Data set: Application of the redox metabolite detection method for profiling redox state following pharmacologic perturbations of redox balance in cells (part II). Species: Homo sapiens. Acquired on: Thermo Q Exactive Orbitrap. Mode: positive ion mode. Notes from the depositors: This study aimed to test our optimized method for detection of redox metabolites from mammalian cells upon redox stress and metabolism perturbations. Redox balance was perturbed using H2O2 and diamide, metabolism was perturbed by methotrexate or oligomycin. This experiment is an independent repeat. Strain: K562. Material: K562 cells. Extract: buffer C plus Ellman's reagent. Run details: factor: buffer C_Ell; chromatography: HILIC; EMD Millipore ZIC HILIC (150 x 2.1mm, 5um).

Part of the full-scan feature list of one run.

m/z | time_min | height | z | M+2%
119.073 | 4.80 | 1.8e5 | - | -
167.083 | 4.83 | 7.4e5 | - | -
86.060 | 4.83 | 7.3e5 | - | -
762.591 | 4.83 | 5.4e5 | - | -
88.076 | 4.83 | 3.8e5 | - | -
168.011 | 4.83 | 3.1e5 | - | -
132.065 | 4.83 | 3.1e5 | - | -
182.048 | 4.83 | 3.0e5 | - | -
104.057 | 4.83 | 2.6e5 | - | -
166.073 | 4.83 | 2.2e5 | - | -
704.577 | 4.83 | 2.1e5 | - | -
240.142 | 4.83 | 2.1e5 | - | -
120.046 | 4.83 | 2.0e5 | - | -
170.081 | 4.83 | 1.4e5 | - | -
352.942 | 4.83 | 1.2e5 | - | -
308.116 | 4.83 | 8.8e4 | - | -
788.615 | 4.87 | 7.7e5 | - | -
319.020 | 4.87 | 3.6e5 | - | -
734.568 | 4.87 | 3.5e5 | 1 | -
290.123 | 4.87 | 2.3e5 | - | -
255.097 | 4.87 | 2.2e5 | - | -
168.032 | 4.87 | 2.1e5 | - | -
351.010 | 4.87 | 2.1e5 | - | -
744.589 | 4.87 | 1.6e5 | - | -
176.092 | 4.87 | 1.5e5 | - | -
192.087 | 4.87 | 8.5e4 | - | -
367.005 | 4.90 | 3.5e5 | - | -
126.022 | 4.90 | 3.1e5 | - | -
346.160 | 4.90 | 2.7e5 | - | -
128.071 | 4.90 | 1.6e5 | - | -
159.076 | 4.90 | 8.9e4 | - | -
706.537 | 4.94 | 3.0e5 | - | -
789.619 | 4.94 | 2.8e5 | - | -
747.608 | 4.94 | 2.4e5 | - | -
381.111 | 4.94 | 1.8e5 | - | -
189.123 | 4.94 | 1.8e5 | - | -
814.631 | 4.94 | 1.7e5 | - | -
338.035 | 4.94 | 1.6e5 | - | -
718.573 | 4.94 | 1.6e5 | - | -
241.128 | 4.94 | 1.6e5 | - | -
746.567 | 4.94 | 1.5e5 | - | -
143.154 | 4.94 | 1.4e5 | - | -
302.123 | 4.94 | 1.3e5 | - | -
193.002 | 4.94 | 9.1e4 | - | -
241.107 | 4.94 | 8.8e4 | - | -
178.986 | 4.94 | 8.3e4 | - | -
339.027 | 4.94 | 8.0e4 | - | -
90.658 | 4.94 | 6.2e4 | - | -
276.144 | 4.97 | 6.6e5 | 1 | -
200.092 | 4.97 | 3.5e5 | - | -
733.556 | 4.97 | 3.2e5 | - | -
174.076 | 4.97 | 2.6e5 | - | -
440.267 | 4.97 | 2.2e5 | - | -
395.127 | 4.97 | 2.2e5 | - | -
459.975 | 4.97 | 1.7e5 | - | -
114.055 | 4.97 | 1.6e5 | - | -
219.134 | 4.97 | 1.5e5 | - | -
272.160 | 4.97 | 1.2e5 | - | -
338.018 | 4.97 | 1.1e5 | - | -
200.176 | 4.97 | 1.0e5 | - | -
84.509 | 4.97 | 1.0e5 | - | -
745.593 | 4.97 | 9.5e4 | - | -
144.138 | 4.97 | 8.3e4 | - | -
144.065 | 5.01 | 5.5e5 | - | -
156.065 | 5.01 | 5.4e5 | - | -
703.574 | 5.01 | 4.1e5 | - | -
474.009 | 5.01 | 1.5e5 | - | -
263.160 | 5.01 | 1.3e5 | - | -
464.373 | 5.01 | 1.2e5 | - | -
383.217 | 5.01 | 1.1e5 | - | -
763.594 | 5.01 | 1.1e5 | - | -
234.185 | 5.01 | 9.1e4 | - | -
748.612 | 5.01 | 8.3e4 | - | -
315.165 | 5.01 | 8.2e4 | - | -
391.218 | 5.01 | 7.8e4 | - | -
758.568 | 5.04 | 3.8e5 | - | -
201.087 | 5.04 | 3.7e5 | - | -
491.983 | 5.04 | 3.1e5 | 1 | -
345.087 | 5.04 | 3.0e5 | - | -
139.098 | 5.04 | 2.5e5 | - | -
90.548 | 5.04 | 2.4e5 | - | -
448.363 | 5.04 | 1.8e5 | - | -
218.102 | 5.04 | 1.8e5 | - | -
557.009 | 5.04 | 1.0e5 | - | -
790.621 | 5.04 | 9.0e4 | - | -
290.134 | 5.04 | 8.0e4 | - | -
204.087 | 5.04 | 7.8e4 | - | -
721.591 | 5.04 | 7.7e4 | - | -
830.903 | 5.04 | 7.1e4 | - | -
90.659 | 5.04 | 6.6e4 | - | -
692.557 | 5.04 | 5.3e4 | - | -
336.023 | 5.08 | 8.4e5 | - | -
148.060 | 5.08 | 5.2e5 | - | -
440.184 | 5.08 | 2.0e5 | - | -
544.033 | 5.08 | 1.9e5 | - | -
188.092 | 5.08 | 1.9e5 | - | -
90.546 | 5.08 | 1.8e5 | - | -
172.097 | 5.08 | 1.7e5 | - | -
707.541 | 5.08 | 1.4e5 | - | -
436.342 | 5.08 | 1.1e5 | - | -
335.015 | 5.08 | 1.0e5 | - | -
664.461 | 5.08 | 8.6e4 | - | -
154.086 | 5.08 | 8.0e4 | - | -
122.096 | 5.12 | 2.0e5 | - | -
123.092 | 5.12 | 1.4e5 | - | -
450.933 | 5.12 | 1.1e5 | - | -
383.399 | 5.12 | 9.9e4 | - | -
300.201 | 5.12 | 9.7e4 | - | -
193.002 | 5.12 | 9.2e4 | - | -
415.211 | 5.12 | 7.7e4 | - | -
333.334 | 5.12 | 6.9e4 | - | -
477.152 | 5.12 | 6.5e4 | - | -
394.352 | 5.12 | 5.9e4 | - | -
301.048 | 5.15 | 7.9e5 | 1 | -
178.086 | 5.15 | 4.2e5 | - | -
427.074 | 5.15 | 2.2e5 | - | -
382.034 | 5.15 | 2.1e5 | - | -
436.932 | 5.15 | 1.9e5 | - | -
161.038 | 5.15 | 1.6e5 | - | -
485.043 | 5.15 | 1.4e5 | - | -
667.010 | 5.15 | 1.1e5 | - | -
217.154 | 5.15 | 1.1e5 | - | -
496.939 | 5.15 | 1.1e5 | - | -
560.470 | 5.15 | 9.3e4 | - | -
250.128 | 5.15 | 8.7e4 | - | -
304.248 | 5.15 | 7.8e4 | - | -
142.086 | 5.15 | 7.8e4 | - | -
335.192 | 5.15 | 7.5e4 | - | -
183.069 | 5.15 | 7.4e4 | - | -
174.992 | 5.15 | 7.4e4 | - | -
719.576 | 5.15 | 7.0e4 | - | -
140.126 | 5.15 | 6.1e4 | - | -
142.123 | 5.15 | 5.6e4 | - | -
313.175 | 5.19 | 1.7e5 | - | -
426.169 | 5.19 | 1.4e5 | - | -
208.064 | 5.19 | 1.2e5 | - | -
137.046 | 5.19 | 1.2e5 | - | -
438.378 | 5.19 | 9.0e4 | - | -
182.165 | 5.19 | 8.4e4 | - | -
316.150 | 5.19 | 8.4e4 | - | -
149.117 | 5.19 | 8.3e4 | - | -
344.227 | 5.19 | 7.3e4 | - | -
169.134 | 5.19 | 6.7e4 | - | -
262.165 | 5.22 | 6.2e5 | 1 | -
89.071 | 5.22 | 3.4e5 | - | -
330.059 | 5.22 | 1.7e5 | - | -
444.332 | 5.22 | 6.9e4 | - | -
113.964 | 5.22 | 6.4e4 | - | -
261.242 | 5.22 | 5.8e4 | - | -
138.102 | 5.26 | 4.0e5 | - | -
148.097 | 5.26 | 3.6e5 | - | -
136.062 | 5.26 | 3.2e5 | - | -
244.190 | 5.26 | 2.0e5 | - | -
123.055 | 5.26 | 1.9e5 | - | -
83.060 | 5.26 | 1.8e5 | - | -
298.114 | 5.26 | 1.7e5 | - | -
183.078 | 5.26 | 1.5e5 | - | -
852.887 | 5.26 | 1.3e5 | - | -
74.060 | 5.26 | 1.1e5 | - | -
166.072 | 5.26 | 1.0e5 | - | -
183.113 | 5.26 | 9.9e4 | - | -
178.123 | 5.26 | 8.4e4 | - | -
447.347 | 5.26 | 7.4e4 | - | -
164.045 | 5.26 | 7.0e4 | - | -
314.146 | 5.26 | 6.0e4 | - | -
132.096 | 5.29 | 5.7e5 | - | -
838.912 | 5.29 | 2.9e5 | 1 | -
157.133 | 5.29 | 2.8e5 | - | -
125.090 | 5.29 | 2.6e5 | - | -
151.096 | 5.29 | 1.6e5 | - | -
245.077 | 5.29 | 1.3e5 | - | -
208.170 | 5.29 | 1.2e5 | - | -
163.075 | 5.29 | 1.1e5 | - | -
120.044 | 5.29 | 1.1e5 | - | -
193.134 | 5.29 | 1.0e5 | - | -
163.087 | 5.29 | 9.3e4 | - | -
219.195 | 5.29 | 9.0e4 | - | -
212.085 | 5.29 | 8.0e4 | - | -
526.222 | 5.29 | 7.7e4 | - | -
187.108 | 5.33 | 5.5e5 | - | -
136.076 | 5.33 | 2.9e5 | - | -
158.154 | 5.33 | 2.5e5 | - | -
782.960 | 5.33 | 2.3e5 | - | -
159.149 | 5.33 | 1.9e5 | - | -
720.589 | 5.33 | 1.8e5 | - | -
560.045 | 5.33 | 1.6e5 | - | -
235.169 | 5.33 | 1.6e5 | - | -
358.233 | 5.33 | 1.5e5 | - | -
132.092 | 5.33 | 1.5e5 | - | -
632.045 | 5.33 | 1.3e5 | - | -
201.123 | 5.33 | 1.3e5 | - | -
166.053 | 5.33 | 1.3e5 | - | -
784.583 | 5.33 | 1.3e5 | - | -
782.567 | 5.33 | 1.3e5 | - | -
172.153 | 5.33 | 1.2e5 | - | -
808.583 | 5.33 | 1.2e5 | - | -
87.093 | 5.33 | 1.2e5 | - | -
512.206 | 5.33 | 1.1e5 | - | -
774.598 | 5.33 | 1.1e5 | - | -
195.102 | 5.33 | 1.1e5 | - | -
236.124 | 5.33 | 1.0e5 | - | -
231.074 | 5.33 | 9.9e4 | - | -
138.122 | 5.33 | 9.4e4 | - | -
132.087 | 5.33 | 8.7e4 | - | -
567.085 | 5.33 | 8.6e4 | - | -
235.080 | 5.33 | 8.4e4 | - | -
282.221 | 5.33 | 7.7e4 | - | -
748.613 | 5.33 | 7.5e4 | - | -
814.687 | 5.33 | 7.0e4 | - | -
100.076 | 5.33 | 6.2e4 | - | -
123.117 | 5.33 | 5.7e4 | - | -
144.102 | 5.36 | 8.8e5 | 1 | -
370.233 | 5.36 | 7.7e5 | 1 | -
111.055 | 5.36 | 6.4e5 | - | -
92.110 | 5.36 | 6.0e5 | - | -
113.107 | 5.36 | 5.0e5 | - | -
245.149 | 5.36 | 4.4e5 | - | -
258.108 | 5.36 | 4.0e5 | - | -
129.066 | 5.36 | 3.5e5 | - | -
227.139 | 5.36 | 3.2e5 | - | -
126.066 | 5.36 | 3.1e5 | - | -
186.076 | 5.36 | 2.4e5 | - | -
146.060 | 5.36 | 2.0e5 | - | -
386.989 | 5.36 | 1.9e5 | - | -
191.164 | 5.36 | 1.9e5 | - | -
243.170 | 5.36 | 1.8e5 | - | -
138.116 | 5.36 | 1.8e5 | - | -
242.113 | 5.36 | 1.5e5 | - | -
358.199 | 5.36 | 1.4e5 | - | -
323.030 | 5.36 | 1.3e5 | - | -
293.020 | 5.36 | 1.3e5 | - | -
169.134 | 5.36 | 1.1e5 | - | -
167.154 | 5.36 | 1.1e5 | - | -
252.102 | 5.36 | 1.0e5 | - | -
400.244 | 5.36 | 9.5e4 | - | -
228.123 | 5.36 | 9.2e4 | - | -
126.091 | 5.36 | 8.0e4 | - | -
150.112 | 5.36 | 8.0e4 | - | -
140.126 | 5.36 | 7.9e4 | - | -
147.092 | 5.36 | 7.7e4 | - | -
514.312 | 5.36 | 7.5e4 | - | -
173.128 | 5.36 | 6.7e4 | - | -
167.107 | 5.36 | 6.0e4 | - | -
253.179 | 5.36 | 5.8e4 | - | -
630.049 | 5.40 | 8.4e5 | 1 | -
132.107 | 5.40 | 7.4e5 | - | -
203.103 | 5.40 | 6.4e5 | - | -
221.092 | 5.40 | 5.3e5 | - | -
195.123 | 5.40 | 4.1e5 | - | -
133.099 | 5.40 | 3.9e5 | - | -
184.181 | 5.40 | 3.2e5 | - | -
86.099 | 5.40 | 2.8e5 | - | -
425.301 | 5.40 | 2.6e5 | - | -
132.061 | 5.40 | 2.3e5 | - | -
250.051 | 5.40 | 1.6e5 | - | -
132.112 | 5.40 | 1.5e5 | - | -
185.165 | 5.40 | 1.3e5 | - | -
112.087 | 5.40 | 1.3e5 | - | -
554.335 | 5.40 | 1.2e5 | - | -
172.170 | 5.40 | 1.0e5 | - | -
174.128 | 5.40 | 8.6e4 | - | -
332.999 | 5.40 | 8.5e4 | - | -
434.334 | 5.40 | 7.4e4 | - | -
98.071 | 5.40 | 7.4e4 | - | -
174.112 | 5.40 | 7.4e4 | - | -
209.154 | 5.40 | 7.1e4 | - | -
230.175 | 5.40 | 5.1e4 | - | -
804.943 | 5.44 | 3.6e5 | 1 | 24
204.044 | 5.44 | 1.3e5 | - | -
179.107 | 5.44 | 1.2e5 | - | -
620.436 | 5.44 | 1.2e5 | - | -
102.128 | 5.44 | 1.1e5 | - | -
482.405 | 5.44 | 9.5e4 | - | -
122.071 | 5.44 | 8.0e4 | - | -
127.087 | 5.44 | 7.0e4 | - | -
140.070 | 5.44 | 6.9e4 | - | -
708.511 | 5.44 | 5.7e4 | - | -
121.072 | 5.47 | 2.4e5 | - | -
320.134 | 5.47 | 1.2e5 | - | -
332.145 | 5.47 | 1.2e5 | - | -
98.984 | 5.47 | 1.1e5 | - | -
141.139 | 5.47 | 1.1e5 | - | -
87.093 | 5.47 | 8.4e4 | - | -
438.379 | 5.47 | 7.7e4 | - | -
212.164 | 5.47 | 5.6e4 | - | -
431.384 | 5.51 | 2.0e5 | - | -
374.062 | 5.51 | 1.7e5 | - | -
116.107 | 5.51 | 9.6e4 | - | -
155.107 | 5.51 | 6.0e4 | - | -
151.112 | 5.51 | 5.9e4 | - | -
383.217 | 5.51 | 5.8e4 | - | -
284.196 | 5.54 | 9.4e5 | - | -
155.081 | 5.54 | 8.0e5 | - | -
76.076 | 5.54 | 3.5e5 | - | -
204.107 | 5.54 | 1.6e5 | - | -
125.071 | 5.54 | 1.5e5 | - | -
227.086 | 5.54 | 1.2e5 | - | -
227.175 | 5.54 | 1.2e5 | - | -
205.104 | 5.54 | 9.5e4 | - | -
436.342 | 5.54 | 7.4e4 | - | -
172.133 | 5.54 | 5.9e4 | - | -
204.113 | 5.58 | 6.7e5 | 1 | -
85.028 | 5.58 | 2.6e5 | - | -
216.098 | 5.58 | 1.7e5 | - | -
399.250 | 5.58 | 1.0e5 | - | -
102.091 | 5.58 | 1.0e5 | - | -
538.163 | 5.58 | 5.4e4 | - | -
339.264 | 5.61 | 8.2e5 | 1 | -
144.982 | 5.61 | 5.6e5 | - | -
202.119 | 5.61 | 3.8e5 | - | -
266.088 | 5.61 | 2.7e5 | - | -
239.148 | 5.61 | 2.4e5 | - | -
210.196 | 5.61 | 2.3e5 | - | -
285.200 | 5.61 | 1.6e5 | - | -
189.087 | 5.61 | 1.4e5 | - | -
383.399 | 5.61 | 1.2e5 | - | -
560.470 | 5.61 | 1.1e5 | - | -
464.373 | 5.61 | 1.1e5 | - | -
90.091 | 5.61 | 8.3e4 | - | -
129.139 | 5.61 | 8.3e4 | - | -
344.228 | 5.61 | 7.4e4 | - | -
112.076 | 5.61 | 6.7e4 | - | -
474.378 | 5.61 | 6.3e4 | - | -
131.118 | 5.61 | 6.3e4 | - | -
364.136 | 5.61 | 5.7e4 | - | -
300.169 | 5.61 | 5.7e4 | - | -
377.203 | 5.61 | 5.2e4 | - | -
145.049 | 5.65 | 4.6e5 | - | -
116.071 | 5.65 | 4.1e5 | - | -
356.279 | 5.65 | 2.3e5 | - | -
408.971 | 5.65 | 2.2e5 | - | -
284.098 | 5.65 | 2.0e5 | - | -
204.107 | 5.65 | 1.5e5 | - | -
204.087 | 5.65 | 1.4e5 | - | -
204.201 | 5.65 | 1.3e5 | - | -
84.044 | 5.65 | 1.2e5 | - | -
488.358 | 5.65 | 1.0e5 | - | -
710.198 | 5.65 | 1.0e5 | - | -
123.040 | 5.65 | 9.3e4 | - | -
193.144 | 5.65 | 7.9e4 | - | -
140.082 | 5.65 | 6.9e4 | - | -
460.269 | 5.65 | 6.6e4 | - | -
225.196 | 5.65 | 6.5e4 | - | -
376.059 | 5.65 | 6.1e4 | - | -
304.248 | 5.65 | 5.9e4 | - | -
300.120 | 5.69 | 2.8e5 | - | -
400.244 | 5.69 | 5.5e4 | - | -
156.066 | 5.69 | 5.4e4 | - | -
132.142 | 5.72 | 1.8e5 | - | -
858.895 | 5.72 | 1.5e5 | - | -
106.086 | 5.72 | 1.3e5 | - | -
168.090 | 5.72 | 9.1e4 | - | -
212.085 | 5.72 | 7.6e4 | - | -
140.126 | 5.72 | 6.7e4 | - | -
252.123 | 5.72 | 5.4e4 | - | -
141.091 | 5.72 | 4.7e4 | - | -
132.098 | 5.76 | 7.9e5 | - | -
112.050 | 5.76 | 7.8e5 | - | -
194.085 | 5.76 | 7.4e5 | - | -
228.098 | 5.76 | 4.2e5 | - | -
279.159 | 5.76 | 2.9e5 | - | -
160.097 | 5.76 | 2.8e5 | - | -
132.060 | 5.76 | 2.1e5 | - | -
177.058 | 5.76 | 1.5e5 | - | -
269.124 | 5.76 | 1.5e5 | - | -
350.182 | 5.76 | 1.2e5 | - | -
236.124 | 5.76 | 1.1e5 | - | -
444.270 | 5.76 | 1.0e5 | - | -
126.102 | 5.76 | 9.3e4 | - | -
191.111 | 5.76 | 7.5e4 | - | -
84.081 | 5.76 | 7.0e4 | - | -
532.439 | 5.76 | 6.6e4 | - | -
132.097 | 5.79 | 8.1e5 | - | -
92.110 | 5.79 | 7.2e5 | - | -
132.107 | 5.79 | 6.9e5 | - | -
370.233 | 5.79 | 6.5e5 | 1 | -
134.106 | 5.79 | 5.2e5 | - | -
425.301 | 5.79 | 2.6e5 | - | -
137.046 | 5.79 | 2.3e5 | - | -
342.169 | 5.79 | 1.7e5 | - | -
421.335 | 5.79 | 1.6e5 | - | -
177.113 | 5.79 | 1.6e5 | - | -
252.102 | 5.79 | 1.4e5 | - | -
231.097 | 5.79 | 1.4e5 | - | -
610.183 | 5.79 | 1.3e5 | - | -
115.075 | 5.79 | 1.3e5 | - | -
426.304 | 5.79 | 1.2e5 | - | -
532.385 | 5.79 | 1.2e5 | - | -
201.087 | 5.79 | 1.1e5 | - | -
214.099 | 5.79 | 9.7e4 | - | -
774.633 | 5.79 | 9.3e4 | - | -
790.621 | 5.79 | 9.0e4 | - | -
91.054 | 5.79 | 7.6e4 | - | -
458.102 | 5.79 | 7.6e4 | - | -
560.415 | 5.79 | 7.5e4 | - | -
212.106 | 5.79 | 6.7e4 | - | -
388.254 | 5.79 | 6.2e4 | - | -
132.108 | 5.83 | 3.5e5 | - | -
86.099 | 5.83 | 3.4e5 | - | -
133.099 | 5.83 | 3.4e5 | - | -
